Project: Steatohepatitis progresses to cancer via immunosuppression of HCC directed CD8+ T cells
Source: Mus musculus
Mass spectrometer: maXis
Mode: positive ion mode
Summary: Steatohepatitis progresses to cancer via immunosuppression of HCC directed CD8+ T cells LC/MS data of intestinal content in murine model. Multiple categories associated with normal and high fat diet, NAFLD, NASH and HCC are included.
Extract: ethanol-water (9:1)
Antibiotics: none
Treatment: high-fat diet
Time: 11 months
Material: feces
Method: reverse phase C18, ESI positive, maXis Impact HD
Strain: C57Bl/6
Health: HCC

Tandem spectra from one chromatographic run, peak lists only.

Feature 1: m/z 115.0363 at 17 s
big peaks [>50%]: 115.036
small peaks [<10%]: 98.059

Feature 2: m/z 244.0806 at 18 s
big peaks [>50%]: 112.050,244.077
small peaks [<10%]: 113.035,116.069,118.084,129.100,133.055,172.096,175.117,178.064,199.090,200.127,203.053,209.055,216.144,226.068,226.119

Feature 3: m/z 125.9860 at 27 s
big peaks [>50%]: 84.960
small peaks [<10%]: 79.038,102.974,120.975

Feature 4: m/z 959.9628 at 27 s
big peaks [>50%]: 959.966
mid-size peaks [10-50%]: 195.061,891.839
small peaks [<10%]: 166.074,175.988,190.998,258.136,461.033,609.036,770.992,776.558,808.146,808.575,822.920,877.867,918.687,957.782,957.998

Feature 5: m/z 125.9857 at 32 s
big peaks [>50%]: 84.959
mid-size peaks [10-50%]: 102.968
small peaks [<10%]: 86.576

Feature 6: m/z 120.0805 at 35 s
big peaks [>50%]: 120.080
small peaks [<10%]: 77.039

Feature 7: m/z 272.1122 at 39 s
big peaks [>50%]: 272.113
mid-size peaks [10-50%]: 138.022,156.975,188.009,198.986,201.187,217.038,255.234
small peaks [<10%]: 110.071,150.924,229.072,270.153

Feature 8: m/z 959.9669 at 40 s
big peaks [>50%]: 959.961
mid-size peaks [10-50%]: 149.033,182.089,275.091,429.068,504.513,618.999,656.488,693.914,773.891
small peaks [<10%]: 363.234,642.680,682.296,716.990,724.412,813.893,881.204,957.988

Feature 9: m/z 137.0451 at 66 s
big peaks [>50%]: 137.045
mid-size peaks [10-50%]: 113.514,115.969
small peaks [<10%]: 134.676

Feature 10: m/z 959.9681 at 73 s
big peaks [>50%]: 957.990,959.960
mid-size peaks [10-50%]: 303.847,323.009,494.871,511.563,524.835,624.243,672.926,703.799,741.967,779.301,911.422
small peaks [<10%]: 290.094,327.918,639.622,645.848,736.122

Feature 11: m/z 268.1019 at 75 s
big peaks [>50%]: 152.055
mid-size peaks [10-50%]: 121.067,239.049
small peaks [<10%]: 99.046,120.083,135.031,137.047,153.056,186.935,220.983,222.069,227.965,241.785,244.998,248.250,251.230,252.152,266.252

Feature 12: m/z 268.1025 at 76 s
big peaks [>50%]: 152.055
mid-size peaks [10-50%]: 117.056,120.079,137.047,152.031,153.063,168.912,245.045
small peaks [<10%]: 112.110,130.978,152.088,152.134,153.045,189.123,248.250

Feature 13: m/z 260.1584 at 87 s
big peaks [>50%]: 242.153,243.136
mid-size peaks [10-50%]: 84.044,85.024,86.095,129.054,132.904,133.034,150.041,157.131,197.118,220.132,237.153,243.105,244.135,245.099,249.183,260.157

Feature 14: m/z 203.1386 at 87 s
big peaks [>50%]: 132.101,203.141
mid-size peaks [10-50%]: 86.095,97.098,112.109,126.970,132.063,153.058,157.137,163.003,167.188,175.119,178.973,186.076,186.129,188.116,195.022
small peaks [<10%]: 157.118

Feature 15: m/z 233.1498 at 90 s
big peaks [>50%]: 233.147
mid-size peaks [10-50%]: 187.144,215.142
small peaks [<10%]: 106.049,118.084,132.087,154.989,162.006,172.095,175.976,176.108,181.026,188.077,195.086,208.952,216.120,231.052

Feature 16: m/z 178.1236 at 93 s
big peaks [>50%]: 178.120
mid-size peaks [10-50%]: 86.095
small peaks [<10%]: 84.080,119.035,119.049,120.053,125.006,130.089,142.086,146.089,168.027,169.955

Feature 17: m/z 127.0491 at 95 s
big peaks [>50%]: 84.961,127.050
mid-size peaks [10-50%]: 109.043
small peaks [<10%]: 111.024

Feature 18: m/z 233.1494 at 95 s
big peaks [>50%]: 233.152
mid-size peaks [10-50%]: 187.141,200.104,203.133
small peaks [<10%]: 86.100,129.100,130.085,136.058,136.076,137.130,154.986,165.122,167.083,173.078,201.030,209.955,210.101,231.161

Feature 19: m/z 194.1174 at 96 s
big peaks [>50%]: 194.119
mid-size peaks [10-50%]: 129.101,135.043
small peaks [<10%]: 84.086,86.096,106.960,118.975,121.084,132.082,138.072,145.047,149.043,153.970,155.114,159.098,163.115,172.123,187.092

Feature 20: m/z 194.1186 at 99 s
big peaks [>50%]: 194.117
mid-size peaks [10-50%]: 171.992
small peaks [<10%]: 85.090,98.061,107.050,128.088,132.103,134.997,135.045,140.082,157.119,163.119,164.078,171.094,175.117,176.110,181.079,187.097

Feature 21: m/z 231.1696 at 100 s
big peaks [>50%]: 86.096,231.171
small peaks [<10%]: 84.078,85.040,98.973,129.083,130.082,170.049,180.023,183.097,194.128,198.111,198.134,214.123,215.139,219.023,223.803,229.155

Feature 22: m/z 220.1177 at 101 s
big peaks [>50%]: 220.116
mid-size peaks [10-50%]: 90.053,104.049,116.022,154.093,156.078,161.042,177.107,182.079,186.074,190.097,195.991,196.008,196.994,202.088
small peaks [<10%]: 99.081,120.078,180.104

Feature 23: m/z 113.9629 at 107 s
big peaks [>50%]: 90.950,113.963
mid-size peaks [10-50%]: 112.061

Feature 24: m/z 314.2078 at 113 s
big peaks [>50%]: 314.209
mid-size peaks [10-50%]: 116.073,132.084,156.080,172.064,185.085,197.121,199.143,199.179,201.146,215.144,229.157,268.198,288.680,294.130,297.181,297.814,312.194

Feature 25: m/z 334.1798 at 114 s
big peaks [>50%]: 221.091,334.184
mid-size peaks [10-50%]: 130.064,143.122,144.086,154.091,158.058,175.085,176.122,187.152,199.184,203.080,243.132,272.166,299.159,316.162,328.815,332.670

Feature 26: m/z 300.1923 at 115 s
big peaks [>50%]: 300.195
mid-size peaks [10-50%]: 84.087,110.072,116.074,120.077,136.075,155.074,156.080,163.043,169.097,213.125,215.148,217.085,229.155,264.998,279.795,283.114,298.144

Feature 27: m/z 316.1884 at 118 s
big peaks [>50%]: 116.073,297.185,316.190
mid-size peaks [10-50%]: 121.068,184.056,210.104,215.143,216.123,217.084,227.175,229.155,249.157,251.172,267.171,287.095,295.157,300.135,314.205

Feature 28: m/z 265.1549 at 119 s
big peaks [>50%]: 120.080,265.153
mid-size peaks [10-50%]: 86.095
small peaks [<10%]: 83.083,85.084,103.056,110.070,121.089,129.104,175.120,181.098,212.121,219.148,230.090,231.092,239.101,255.086,263.138

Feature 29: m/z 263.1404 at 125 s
big peaks [>50%]: 86.095,104.053,116.072,120.080
mid-size peaks [10-50%]: 75.922,84.085,127.089,146.058,157.094,160.077,182.096,189.085,207.106,224.118,230.136,232.118,239.100,246.108

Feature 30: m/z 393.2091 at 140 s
big peaks [>50%]: 393.210
mid-size peaks [10-50%]: 120.080
small peaks [<10%]: 116.072,132.103,149.023,156.071,200.133,203.077,214.134,215.147,216.088,231.112,248.151,263.138,279.150,287.113,337.210,373.187

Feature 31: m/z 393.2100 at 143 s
big peaks [>50%]: 393.211
mid-size peaks [10-50%]: 120.079,133.107,166.057,192.154,193.151,207.101,225.123,226.155,243.111,247.068,249.158,279.142,286.104,289.099,339.195,391.152,391.209

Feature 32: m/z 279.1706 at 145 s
big peaks [>50%]: 120.080,279.168
mid-size peaks [10-50%]: 86.096,132.103
small peaks [<10%]: 102.056,107.088,116.073,137.117,143.115,148.076,151.101,205.124,226.154,228.095,233.132,239.130,256.064,267.816

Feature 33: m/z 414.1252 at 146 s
big peaks [>50%]: 414.127
mid-size peaks [10-50%]: 86.094,86.985,95.085,119.079,126.128,132.102,133.098,149.123,165.127,215.138,229.158,252.132,262.174,335.041,357.258,397.104,404.155

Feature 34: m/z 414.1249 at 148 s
big peaks [>50%]: 89.059,143.115,211.128,293.178,330.226,412.219,414.119
mid-size peaks [10-50%]: 83.051,109.080,129.100,164.104,175.109,206.159,240.089,285.130,314.143,371.212,403.248

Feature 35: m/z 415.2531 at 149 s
big peaks [>50%]: 89.059,133.084,415.252
mid-size peaks [10-50%]: 111.081,133.103,177.112,178.122,211.136,253.128,263.056,265.153,284.073,325.128,330.668,375.705,397.099,401.174,413.211

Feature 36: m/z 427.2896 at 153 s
big peaks [>50%]: 215.139
mid-size peaks [10-50%]: 213.127,216.143
small peaks [<10%]: 86.094,136.074,185.086,185.163,213.159,214.133,223.129,247.142,265.092,277.130,306.077,311.150,381.179,425.179,425.274

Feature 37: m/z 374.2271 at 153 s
big peaks [>50%]: 132.102,242.149,374.223
mid-size peaks [10-50%]: 86.093,87.056,196.142,197.128,213.122,215.142,243.139,303.152,315.979,317.196,319.135,338.220,346.160,355.236,359.108

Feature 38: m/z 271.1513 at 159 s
big peaks [>50%]: 271.151
mid-size peaks [10-50%]: 86.097,194.098,197.067,217.061,230.821
small peaks [<10%]: 84.083,91.055,133.064,165.068,179.014,191.109,197.133,211.144,229.115,247.124,253.140,259.097

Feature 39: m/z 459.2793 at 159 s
big peaks [>50%]: 459.279
mid-size peaks [10-50%]: 79.053,86.096,89.059,101.070,116.073,120.081,133.080,171.114,177.111,187.118,215.138,229.153,261.162,265.166,325.682,415.258,457.235

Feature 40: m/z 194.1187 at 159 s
big peaks [>50%]: 194.116
mid-size peaks [10-50%]: 126.966,135.046,167.020,189.014
small peaks [<10%]: 136.046,147.113,149.139,153.095,167.142,177.054,178.085,180.963,192.124

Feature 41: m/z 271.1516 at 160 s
big peaks [>50%]: 271.150
mid-size peaks [10-50%]: 120.081,226.156,256.805
small peaks [<10%]: 91.055,121.100,129.057,142.105,151.112,179.124,181.052,191.107,210.092,224.151,225.099,248.777,252.910,253.157

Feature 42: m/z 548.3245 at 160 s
big peaks [>50%]: 539.328,548.325
mid-size peaks [10-50%]: 86.095,183.147,199.204,203.108,215.141,226.122,231.094,244.164,259.101,435.237,445.143,526.990,539.285,539.824,540.321,546.299

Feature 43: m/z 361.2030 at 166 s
big peaks [>50%]: 361.207
mid-size peaks [10-50%]: 116.070,120.079,164.144,185.129,189.125,201.116,249.166,263.162,267.194,277.152,283.262,299.052,305.809,325.207,344.127,359.164,359.217

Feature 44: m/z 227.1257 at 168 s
big peaks [>50%]: 227.128
mid-size peaks [10-50%]: 164.935,180.140
small peaks [<10%]: 79.059,83.086,98.974,135.945,145.096,158.009,163.102,163.940,163.962,171.038,193.119,195.116,197.788,204.969,208.132

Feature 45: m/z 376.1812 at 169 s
big peaks [>50%]: 376.184
mid-size peaks [10-50%]: 120.080,203.047,279.133,311.053,313.146,329.060,337.191,374.206
small peaks [<10%]: 110.055,129.108,215.144,218.149,295.184,332.975,333.844,344.218,374.242

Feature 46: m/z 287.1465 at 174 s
big peaks [>50%]: 287.150
mid-size peaks [10-50%]: 130.050,168.105,170.126,193.107,214.129,215.127,234.056,234.113,238.937,242.080,256.158,257.228,258.169,261.167,271.159,285.076
small peaks [<10%]: 98.056

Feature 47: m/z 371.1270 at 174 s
big peaks [>50%]: 166.086,291.168
mid-size peaks [10-50%]: 148.077,149.083,167.088,292.175,369.181
small peaks [<10%]: 140.066,167.962,168.098,228.031,231.153,273.124,273.168,274.166,288.188,341.231,369.226

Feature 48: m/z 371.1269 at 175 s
big peaks [>50%]: 166.087,291.170
mid-size peaks [10-50%]: 148.075,167.090,292.171
small peaks [<10%]: 86.097,110.069,117.078,171.086,228.032,240.160,250.171,273.158,274.161,297.161,315.206,330.062,367.074

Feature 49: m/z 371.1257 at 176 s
big peaks [>50%]: 166.085,291.169
mid-size peaks [10-50%]: 148.074,167.090,292.171
small peaks [<10%]: 86.094,116.054,173.095,185.097,186.025,228.035,259.166,273.161,293.179,352.667,369.176,369.199,369.231

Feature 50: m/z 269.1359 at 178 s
big peaks [>50%]: 269.135
mid-size peaks [10-50%]: 102.116,106.070,149.131,157.101,159.028,159.118,211.085,215.146,217.123,226.158,247.959,250.131
small peaks [<10%]: 120.048,165.094,176.992,198.183,209.129

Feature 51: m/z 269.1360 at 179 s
big peaks [>50%]: 269.135
mid-size peaks [10-50%]: 76.012
small peaks [<10%]: 113.064,122.104,122.953,129.136,132.078,161.106,164.103,181.116,182.068,185.070,205.121,209.076,209.135,221.077,263.119,267.169

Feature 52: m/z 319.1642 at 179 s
big peaks [>50%]: 319.161
mid-size peaks [10-50%]: 82.066,105.069,107.046,108.976,112.033,143.118,148.065,158.055,166.077,168.970,202.130,222.111,255.785,267.724,283.127,301.235,317.209

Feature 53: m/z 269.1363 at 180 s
big peaks [>50%]: 269.135
mid-size peaks [10-50%]: 85.070,156.104,181.107,220.072
small peaks [<10%]: 121.034,138.988,184.092,187.067,196.203,205.075,211.175,226.113,229.083,253.150,256.109

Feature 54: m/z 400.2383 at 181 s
big peaks [>50%]: 120.079,143.119,214.132,343.874,400.241
mid-size peaks [10-50%]: 100.020,116.070,127.015,182.015,201.124,243.114,254.159,265.010,272.171,305.135,370.695,380.991,398.247

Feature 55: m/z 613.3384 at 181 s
big peaks [>50%]: 613.341
mid-size peaks [10-50%]: 313.157,321.127
small peaks [<10%]: 102.039,135.078,137.079,213.106,225.162,262.115,311.681,313.123,319.159,322.134,356.204,375.176,435.040,511.183,611.134

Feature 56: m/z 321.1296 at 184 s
big peaks [>50%]: 321.128
mid-size peaks [10-50%]: 90.065,120.080,166.100,238.783,249.106,276.993,285.193,301.162,310.110
small peaks [<10%]: 105.069,119.048,131.083,133.028,170.120,176.109,216.146,276.130

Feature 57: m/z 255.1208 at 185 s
big peaks [>50%]: 255.123
mid-size peaks [10-50%]: 86.096
small peaks [<10%]: 87.097,97.101,126.092,130.088,134.054,151.116,159.116,161.126,165.055,169.060,176.012,177.125,192.955,213.923,219.060,237.110

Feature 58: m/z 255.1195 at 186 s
big peaks [>50%]: 255.116
mid-size peaks [10-50%]: 193.090,226.085
small peaks [<10%]: 81.070,131.081,155.063,175.125,181.086,201.126,205.097,217.046,220.138,236.134

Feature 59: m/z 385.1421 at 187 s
big peaks [>50%]: 180.103,303.170
mid-size peaks [10-50%]: 304.172,383.201
small peaks [<10%]: 107.058,116.071,124.075,173.060,181.105,197.135,219.116,245.129,260.061,278.701,301.196,305.175,366.234,383.164

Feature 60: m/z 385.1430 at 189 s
big peaks [>50%]: 180.103,303.170
mid-size peaks [10-50%]: 116.068,124.077,126.057,181.107,273.119,304.175,307.184,383.204
small peaks [<10%]: 138.084,199.052,201.122,261.032,302.158,306.207,365.037,365.294

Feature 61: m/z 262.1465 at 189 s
big peaks [>50%]: 262.145
mid-size peaks [10-50%]: 83.047,95.077,121.100,122.095,123.116,147.001,147.113,158.105,172.115,174.980,179.104,188.149,218.144,227.129,252.184,260.193
small peaks [<10%]: 216.134

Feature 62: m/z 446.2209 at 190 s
big peaks [>50%]: 446.217
mid-size peaks [10-50%]: 133.102,186.058,428.210,444.180
small peaks [<10%]: 136.073,137.059,137.139,173.134,183.107,265.169,272.171,367.208,382.205,395.266,429.214,431.318,444.247

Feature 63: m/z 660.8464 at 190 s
big peaks [>50%]: 201.124,657.369,660.837
mid-size peaks [10-50%]: 129.105,156.102,161.088,200.105,227.149,271.115,289.150,346.165,580.801,587.265,616.316,616.821,617.320,658.310,658.368

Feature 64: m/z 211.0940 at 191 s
big peaks [>50%]: 211.096
mid-size peaks [10-50%]: 193.121,198.039
small peaks [<10%]: 87.036,110.071,121.100,124.116,139.056,143.991,149.092,163.009,165.090,166.127,178.055,182.988,192.146,193.147,197.117

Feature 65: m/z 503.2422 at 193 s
big peaks [>50%]: 503.241
mid-size peaks [10-50%]: 485.235
small peaks [<10%]: 130.048,138.051,173.132,243.087,261.088,289.179,307.189,325.195,365.148,379.942,400.210,486.163,486.230,500.245,501.281,501.315

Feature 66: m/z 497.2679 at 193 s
big peaks [>50%]: 120.081,201.124,488.261
mid-size peaks [10-50%]: 86.095,122.025,129.100,132.103,141.020,156.104,200.137,215.136,229.115,233.132,249.162,270.109,415.217,421.733,478.293

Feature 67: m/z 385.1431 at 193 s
big peaks [>50%]: 180.102,303.172
mid-size peaks [10-50%]: 304.178,383.200
small peaks [<10%]: 98.059,134.095,138.089,141.100,147.044,179.092,181.108,214.088,223.163,246.976,300.695,367.201,370.199,383.268

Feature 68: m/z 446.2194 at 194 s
big peaks [>50%]: 186.058,428.211,446.218
mid-size peaks [10-50%]: 146.026,166.087,229.158,236.169,243.179,334.164,342.226,349.191,369.237,401.181,404.745,429.214,430.211,439.227,444.278

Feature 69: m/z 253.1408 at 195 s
big peaks [>50%]: 253.141
mid-size peaks [10-50%]: 174.057
small peaks [<10%]: 115.056,161.069,162.063,177.090,189.974,193.086,215.058,223.066,229.013,230.950,235.132,237.145,243.144

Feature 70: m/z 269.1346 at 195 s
big peaks [>50%]: 269.136
mid-size peaks [10-50%]: 138.078,148.991,157.107,186.156,231.094,247.054
small peaks [<10%]: 84.079,113.001,134.985,159.080,211.070,211.110,212.095,247.841,249.153,257.099,265.069

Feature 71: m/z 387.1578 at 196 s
big peaks [>50%]: 180.102
mid-size peaks [10-50%]: 305.183,385.212
small peaks [<10%]: 98.058,111.080,116.074,148.122,171.130,181.106,189.130,273.127,303.172,306.186,338.145,350.200,372.187,376.660,384.708

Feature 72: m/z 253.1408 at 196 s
big peaks [>50%]: 253.139
small peaks [<10%]: 107.070,115.998,144.042,158.120,207.158,213.923,217.116,236.131,249.095,250.085,251.131

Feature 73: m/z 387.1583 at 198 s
big peaks [>50%]: 180.101
mid-size peaks [10-50%]: 181.104,303.168,384.707,385.217
small peaks [<10%]: 84.081,134.094,135.043,136.112,147.088,166.058,229.193,237.146,305.183,306.188,314.842,385.136,385.284

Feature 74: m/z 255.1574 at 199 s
big peaks [>50%]: 255.157
mid-size peaks [10-50%]: 84.080,107.086,109.027,115.038,190.097,191.123,200.132,233.100,248.866
small peaks [<10%]: 152.070,223.051,238.142
